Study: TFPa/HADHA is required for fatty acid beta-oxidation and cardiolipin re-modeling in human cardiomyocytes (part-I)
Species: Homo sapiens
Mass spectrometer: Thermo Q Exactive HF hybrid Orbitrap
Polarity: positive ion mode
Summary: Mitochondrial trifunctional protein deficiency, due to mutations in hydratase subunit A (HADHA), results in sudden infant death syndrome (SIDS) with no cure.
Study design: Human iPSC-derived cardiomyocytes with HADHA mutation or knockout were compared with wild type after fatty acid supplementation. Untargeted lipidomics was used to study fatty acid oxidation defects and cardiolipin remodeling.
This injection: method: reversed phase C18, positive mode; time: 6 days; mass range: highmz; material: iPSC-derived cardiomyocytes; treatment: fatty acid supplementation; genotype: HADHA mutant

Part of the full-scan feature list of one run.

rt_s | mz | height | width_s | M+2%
284 | 1245.2878 | 3.5e4 | 2 | -
284 | 1499.0726 | 9.4e4 | 2 | -
284 | 1743.1356 | 6.1e4 | 2 | -
284 | 1622.0569 | 4.9e4 | 5 | -
284 | 1784.0388 | 4.4e4 | 3 | -
285 | 1768.0690 | 2.8e5 | 3 | 50
285 | 1638.1106 | 1.4e5 | 3 | -
285 | 1661.1007 | 9.5e4 | 4 | -
285 | 1439.8251 | 9.4e4 | 3 | 40
285 | 1325.2987 | 5.5e4 | 3 | -
285 | 1743.5520 | 5.5e4 | 3 | -
285 | 1765.0495 | 5.0e4 | 3 | -
285 | 1640.1194 | 4.4e4 | 1 | -
285 | 1417.8408 | 4.4e4 | 3 | -
285 | 1581.0249 | 4.4e4 | 3 | -
285 | 1645.0354 | 4.3e4 | 1 | -
285 | 1681.0718 | 4.3e4 | 4 | 98
285 | 1717.5518 | 4.3e4 | 3 | -
285 | 1757.5789 | 4.1e4 | 3 | -
285 | 1205.7469 | 3.8e4 | 2 | -
285 | 1693.5406 | 3.6e4 | 4 | -
285 | 1765.5483 | 3.5e4 | 2 | -
285 | 1667.0454 | 3.5e4 | 1 | -
285 | 1704.0627 | 3.4e4 | 3 | -
285 | 1704.5285 | 3.3e4 | 2 | -
285 | 1672.0825 | 3.2e5 | 2 | -
285 | 1695.0658 | 3.0e5 | 2 | -
285 | 1718.0537 | 2.6e5 | 3 | 47
285 | 1623.0676 | 2.0e5 | 3 | -
285 | 1717.0484 | 1.4e5 | 3 | -
285 | 1740.0401 | 1.3e5 | 3 | -
285 | 1559.0474 | 1.0e5 | 2 | -
285 | 1671.0563 | 7.2e4 | 1 | -
285 | 1731.5516 | 5.3e4 | 3 | -
285 | 1335.7891 | 5.1e4 | 3 | -
285 | 1597.0425 | 5.0e4 | 1 | -
285 | 1712.0190 | 5.0e4 | 2 | -
285 | 1754.0489 | 5.0e4 | 3 | -
285 | 1761.0434 | 4.9e4 | 3 | -
285 | 1707.0670 | 4.9e4 | 5 | 70
285 | 1707.5529 | 4.9e4 | 3 | -
285 | 1755.5536 | 4.2e4 | 3 | -
285 | 1679.0998 | 4.2e4 | 3 | -
285 | 1729.0248 | 4.2e4 | 2 | -
285 | 1311.2829 | 4.0e4 | 1 | -
285 | 1321.7793 | 3.9e4 | 2 | -
285 | 1670.0402 | 3.9e4 | 1 | -
285 | 1729.5442 | 3.8e4 | 3 | -
285 | 1719.5496 | 3.8e4 | 3 | -
285 | 1300.2900 | 3.7e4 | 1 | -
285 | 1695.5602 | 3.6e4 | 2 | -
285 | 1778.0224 | 3.5e4 | 2 | -
285 | 1734.0000 | 3.5e4 | 2 | -
285 | 1535.1430 | 3.5e4 | 3 | -
285 | 1733.5634 | 3.5e4 | 3 | -
285 | 1630.0851 | 3.4e4 | 4 | -
285 | 1741.0143 | 8.3e4 | 3 | -
285 | 1733.0555 | 4.4e4 | 4 | -
285 | 1258.2959 | 4.0e4 | 3 | -
285 | 1605.0907 | 3.8e4 | 3 | -
285 | 1648.0726 | 1.1e5 | 6 | -
285 | 1573.0484 | 1.0e5 | 2 | -
285 | 1739.0402 | 6.8e4 | 3 | -
285 | 1743.0305 | 6.4e4 | 3 | -
285 | 1730.5585 | 4.4e4 | 2 | -
285 | 1701.5567 | 4.2e4 | 2 | -
285 | 1277.7718 | 3.4e4 | 3 | -
286 | 1461.1403 | 2.5e5 | 3 | -
286 | 1745.0825 | 2.4e5 | 4 | -
286 | 1591.0654 | 2.3e5 | 1 | -
286 | 1509.1307 | 2.2e5 | 2 | -
286 | 1721.0738 | 1.4e5 | 3 | -
286 | 1767.0623 | 1.3e5 | 3 | -
286 | 1614.0438 | 1.2e5 | 2 | -
286 | 1694.0516 | 9.2e4 | 2 | -
286 | 1600.0632 | 8.3e4 | 6 | -
286 | 1607.0544 | 6.4e4 | 1 | -
286 | 1756.0644 | 5.9e4 | 3 | -
286 | 1764.0533 | 5.5e4 | 3 | -
286 | 1779.0450 | 5.5e4 | 2 | -
286 | 1779.5595 | 5.2e4 | 3 | -
286 | 1766.0551 | 5.0e4 | 3 | -
286 | 1226.8088 | 4.9e4 | 3 | -
286 | 1737.0372 | 4.7e4 | 2 | -
286 | 1692.5467 | 4.4e4 | 3 | -
286 | 1753.5454 | 4.4e4 | 2 | -
286 | 1460.0628 | 4.3e4 | 2 | -
286 | 1697.5450 | 4.2e4 | 4 | -
286 | 1793.0482 | 4.1e4 | 3 | -
286 | 1712.5631 | 4.1e4 | 4 | -
286 | 1715.5498 | 3.9e4 | 3 | -
286 | 1654.5560 | 3.6e4 | 2 | -
286 | 1741.5458 | 3.5e4 | 3 | -
286 | 1758.0707 | 3.5e4 | 2 | -
286 | 1790.5466 | 3.5e4 | 2 | -
286 | 1699.5433 | 3.5e4 | 3 | -
286 | 1766.5427 | 3.4e4 | 2 | -
286 | 1787.0340 | 3.4e4 | 3 | -
286 | 1795.0923 | 4.2e4 | 3 | -
286 | 1272.2975 | 3.9e4 | 2 | -
286 | 1756.5590 | 3.8e4 | 3 | -
286 | 1569.0934 | 3.4e5 | 3 | 35
286 | 1663.0755 | 3.0e5 | 2 | 52
286 | 1568.0852 | 2.0e5 | 3 | -
286 | 1840.0657 | 1.5e5 | 2 | -
286 | 1298.3037 | 7.5e4 | 3 | -
286 | 1640.0738 | 6.8e4 | 2 | -
286 | 1297.3021 | 5.7e4 | 2 | -
286 | 1710.1074 | 5.3e4 | 2 | -
286 | 1752.5735 | 5.2e4 | 1 | -
286 | 1663.5696 | 4.7e4 | 2 | -
286 | 1294.7939 | 4.4e4 | 2 | -
286 | 1283.3003 | 4.1e4 | 2 | -
286 | 1745.5653 | 4.0e4 | 3 | -
286 | 1726.5544 | 3.6e4 | 4 | 109
287 | 1818.0814 | 3.8e5 | 2 | 62
287 | 1522.1212 | 3.3e5 | 3 | -
287 | 1486.0781 | 1.8e5 | 2 | -
287 | 1741.1314 | 1.2e5 | 7 | 45
287 | 1464.3123 | 8.3e4 | 3 | -
287 | 1807.5933 | 6.6e4 | 2 | -
287 | 1658.0606 | 6.2e4 | 8 | -
287 | 1476.0972 | 5.9e4 | 2 | -
287 | 1808.0909 | 5.2e4 | 2 | -
287 | 1818.5815 | 4.0e4 | 2 | -
287 | 1834.0493 | 3.9e4 | 2 | -
287 | 1816.0656 | 3.8e4 | 4 | -
287 | 1727.1202 | 3.7e5 | 7 | 14
287 | 1772.1029 | 3.3e5 | 3 | -
287 | 1534.1137 | 2.4e5 | 3 | -
287 | 1720.1440 | 1.1e5 | 2 | -
287 | 1688.1133 | 1.0e5 | 4 | 55
287 | 1469.1145 | 9.1e4 | 2 | -
287 | 1812.0664 | 9.0e4 | 3 | 54
287 | 1465.2005 | 8.5e4 | 2 | -
287 | 1655.1306 | 5.1e4 | 2 | -
288 | 1767.1478 | 3.8e5 | 3 | 56
288 | 1828.0372 | 5.2e4 | 2 | -
288 | 1472.0691 | 4.1e4 | 3 | -
289 | 1584.1199 | 1.8e5 | 4 | -
289 | 1553.1323 | 8.5e4 | 1 | -
289 | 1271.7793 | 6.1e4 | 2 | -
290 | 1511.1498 | 3.3e5 | 4 | -
290 | 1572.1380 | 1.9e5 | 2 | -
290 | 1485.1430 | 1.9e5 | 2 | -
290 | 1526.1327 | 1.1e5 | 3 | -
290 | 1520.1263 | 9.9e4 | 2 | -
290 | 1713.0929 | 1.8e5 | 3 | -
291 | 1525.1325 | 3.3e5 | 4 | -
291 | 1566.5813 | 2.8e5 | 3 | -
291 | 1717.1197 | 2.6e5 | 3 | 66
291 | 1638.0864 | 2.0e5 | 2 | -
291 | 1639.6128 | 1.8e5 | 2 | -
291 | 1614.6026 | 1.8e5 | 3 | -
291 | 1447.0484 | 1.8e5 | 3 | -
291 | 1201.3098 | 5.9e4 | 3 | -
292 | 1514.4004 | 2.9e5 | 3 | -
292 | 1588.6167 | 2.9e5 | 6 | -
292 | 1525.6068 | 2.4e5 | 8 | -
292 | 1592.5969 | 2.4e5 | 4 | -
292 | 1966.8881 | 2.3e5 | 7 | -
292 | 1947.3535 | 1.4e5 | 3 | -
292 | 1485.0328 | 1.3e5 | 3 | -
292 | 1590.3804 | 4.0e5 | 3 | -
292 | 1495.0684 | 3.5e5 | 3 | -
292 | 1445.0173 | 3.3e5 | 3 | -
292 | 1562.6079 | 3.0e5 | 4 | -
292 | 1551.6085 | 2.9e5 | 4 | -
292 | 1477.0403 | 2.8e5 | 2 | -
292 | 1952.8705 | 2.4e5 | 10 | -
292 | 1546.5903 | 9.3e4 | 2 | -
293 | 1675.0927 | 4.1e5 | 4 | -
293 | 1511.0522 | 3.4e5 | 3 | -
293 | 1637.0862 | 3.3e5 | 5 | -
293 | 1535.0471 | 3.2e5 | 2 | -
293 | 1701.1056 | 3.0e5 | 4 | -
293 | 1667.0985 | 2.7e5 | 7 | -
293 | 1605.0993 | 1.9e5 | 4 | -
293 | 1452.0963 | 1.6e5 | 2 | -
293 | 1461.1292 | 1.6e5 | 7 | -
293 | 1977.8709 | 1.6e5 | 3 | -
293 | 1923.3668 | 1.5e5 | 2 | -
293 | 1911.8579 | 8.6e4 | 3 | -
294 | 1463.1497 | 3.2e5 | 4 | -
294 | 1528.0499 | 3.2e5 | 5 | -
294 | 1470.0321 | 2.9e5 | 3 | -
294 | 1928.8668 | 2.5e5 | 2 | -
294 | 1589.6255 | 2.4e5 | 4 | -
294 | 1971.8710 | 2.3e5 | 4 | -
294 | 1559.5925 | 2.2e5 | 4 | -
294 | 1968.8874 | 2.1e5 | 7 | -
294 | 1924.8709 | 1.9e5 | 3 | -
294 | 1594.6079 | 1.9e5 | 8 | -
294 | 1541.5663 | 1.6e5 | 4 | -
294 | 1210.3510 | 1.1e5 | 9 | -
294 | 1478.1188 | 3.8e5 | 3 | -
294 | 1625.0762 | 2.9e5 | 4 | -
294 | 1958.3856 | 2.7e5 | 8 | -
294 | 1209.8472 | 2.6e5 | 4 | -
294 | 1981.3988 | 2.6e5 | 2 | -
